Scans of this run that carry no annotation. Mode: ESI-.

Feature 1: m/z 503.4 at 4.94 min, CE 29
strong (>30%): 359.2
medium (5-30%): 160.9 341.3 360.2 485.3

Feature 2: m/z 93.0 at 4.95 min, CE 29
strong (>30%): 92.8
medium (5-30%): 92.0

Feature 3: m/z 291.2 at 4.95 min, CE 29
strong (>30%): 160.8
medium (5-30%): 100.9 112.9 142.9 159.0

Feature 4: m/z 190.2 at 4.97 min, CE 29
strong (>30%): 190.0

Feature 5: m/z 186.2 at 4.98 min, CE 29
strong (>30%): 124.0 146.9 147.8 165.9 166.9 167.9
medium (5-30%): 90.9 91.7 92.7 116.9 121.8 122.9 125.0 141.1 148.9 155.0 168.9 186.0

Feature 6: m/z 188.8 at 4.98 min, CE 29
strong (>30%): 189.2
medium (5-30%): 188.2

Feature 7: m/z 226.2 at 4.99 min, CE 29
strong (>30%): 208.2 209.0
medium (5-30%): 181.1 198.1 210.1
weak (<5%): 199.1

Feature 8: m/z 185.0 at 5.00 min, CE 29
strong (>30%): 147.0 165.9 167.1 185.0
medium (5-30%): 88.9 90.0 90.9 91.8 93.0 115.8 120.8 121.8 123.0 123.8 124.9 145.9 148.0 164.8

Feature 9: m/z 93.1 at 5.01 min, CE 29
strong (>30%): 92.8
weak (<5%): 91.8

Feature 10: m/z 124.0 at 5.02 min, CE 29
strong (>30%): 61.7 79.6 123.9
medium (5-30%): 59.7 90.8 104.9
weak (<5%): 103.9

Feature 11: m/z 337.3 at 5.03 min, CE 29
strong (>30%): 122.9 140.9
medium (5-30%): 125.1 195.0 319.2
weak (<5%): 105.0 136.9 217.2

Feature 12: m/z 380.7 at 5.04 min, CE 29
strong (>30%): 295.2 348.1 363.3
medium (5-30%): 179.1 181.0 185.1 199.2 216.7 218.9 235.0 293.2 309.4 323.3 336.5 337.2 345.1 349.2 362.2

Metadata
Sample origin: Nicotiana tabacum
Material: leaf
Strain: White Burley
Method: LC-MS negative ion mode, Thermo LTQ
Study: M-CMV infected Nicotiana tabacum
